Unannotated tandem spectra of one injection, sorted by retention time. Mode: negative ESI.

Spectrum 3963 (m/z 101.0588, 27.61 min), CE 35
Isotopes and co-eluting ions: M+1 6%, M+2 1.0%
w (<4%): m/z 99.0406, 61.9865, 57.0329, 73.0275
s (15-50%): m/z 60.9914
vs (>50%): m/z 101.0588, 56.9941

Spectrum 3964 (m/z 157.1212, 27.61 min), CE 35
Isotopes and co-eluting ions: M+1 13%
w (<4%): m/z 134.9704, 80.0680, 59.0121, 84.9867, 52.0753
m (4-15%): m/z 113.0587, 90.9691
vs (>50%): m/z 157.1213

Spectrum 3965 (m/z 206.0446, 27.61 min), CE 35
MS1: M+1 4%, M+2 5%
w (<4%): m/z 167.0557, 165.9988
m (4-15%): m/z 79.9553
vs (>50%): m/z 166.0522

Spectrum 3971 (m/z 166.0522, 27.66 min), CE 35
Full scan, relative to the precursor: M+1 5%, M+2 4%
w (<4%): m/z 80.9633, 122.9654, 140.9756
m (4-15%): m/z 68.9939
s (15-50%): m/z 79.9554
vs (>50%): m/z 166.0521

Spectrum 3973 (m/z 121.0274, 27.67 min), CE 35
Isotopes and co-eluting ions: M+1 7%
m (4-15%): m/z 94.9909, 68.0728, 82.9080, 111.9948, 57.9079, 59.9647
s (15-50%): m/z 93.0324
vs (>50%): m/z 121.0274

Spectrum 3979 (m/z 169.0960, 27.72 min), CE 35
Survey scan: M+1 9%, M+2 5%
w (<4%): m/z 148.0666, 89.1107
m (4-15%): m/z 125.0950, 71.0119
vs (>50%): m/z 169.0960

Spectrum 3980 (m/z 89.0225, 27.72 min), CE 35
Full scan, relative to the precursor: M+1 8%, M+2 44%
w (<4%): m/z 63.9526
m (4-15%): m/z 73.0099, 71.0124
vs (>50%): m/z 89.0225

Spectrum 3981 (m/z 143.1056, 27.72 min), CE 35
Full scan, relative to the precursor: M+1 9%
w (<4%): m/z 78.9569, 53.9649, 52.0695
m (4-15%): m/z 99.0436, 78.9985, 125.0594, 139.0429, 78.8795, 80.9945, 73.0277, 93.1137
vs (>50%): m/z 143.1056

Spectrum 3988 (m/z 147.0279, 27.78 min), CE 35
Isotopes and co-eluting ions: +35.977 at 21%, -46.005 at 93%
s (15-50%): m/z 87.0068, 129.0175
vs (>50%): m/z 147.0268, 61.9865

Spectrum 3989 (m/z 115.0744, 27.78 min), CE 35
m (4-15%): m/z 71.0485, 68.9939
vs (>50%): m/z 71.0120, 115.0745

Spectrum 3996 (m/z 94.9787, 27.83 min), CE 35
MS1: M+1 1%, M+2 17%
w (<4%): m/z 77.9676
vs (>50%): m/z 76.9681, 94.9786

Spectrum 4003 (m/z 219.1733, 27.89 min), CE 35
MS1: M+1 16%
w (<4%): m/z 219.0836, 219.1301, 219.1153, 219.2513
vs (>50%): m/z 219.1735

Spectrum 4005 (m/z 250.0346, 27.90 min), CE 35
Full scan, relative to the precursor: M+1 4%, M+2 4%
w (<4%): m/z 79.9556, 206.0440, 158.0838, 93.0329
vs (>50%): m/z 166.0521

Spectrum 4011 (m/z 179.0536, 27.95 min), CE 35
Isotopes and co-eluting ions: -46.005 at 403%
vs (>50%): m/z 179.0547, 172.0137, 99.4083, 57.8786, 133.2650, 75.5915, 67.7546

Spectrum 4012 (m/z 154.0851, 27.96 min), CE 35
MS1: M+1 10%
m (4-15%): m/z 85.0025, 130.8833
s (15-50%): m/z 127.0237
vs (>50%): m/z 154.0853

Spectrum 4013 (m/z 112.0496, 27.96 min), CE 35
w (<4%): m/z 105.2541, 61.8799, 85.0276
s (15-50%): m/z 68.9939
vs (>50%): m/z 112.0496

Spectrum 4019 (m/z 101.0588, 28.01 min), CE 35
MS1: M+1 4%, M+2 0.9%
w (<4%): m/z 61.9866, 73.0278, 77.9009, 72.0216, 67.0982, 59.9026
m (4-15%): m/z 99.0408
s (15-50%): m/z 60.9914
vs (>50%): m/z 101.0588, 56.9941

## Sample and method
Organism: Mus musculus
MS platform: Thermo Q Exactive Orbitrap
Genotype: wild type dam
Material: fetal brain
Health: normal pregnancy (euglycemic)
Treatment: 13C-glucose infusion of dam for 3 hours
Time: embryonic day 18
Title: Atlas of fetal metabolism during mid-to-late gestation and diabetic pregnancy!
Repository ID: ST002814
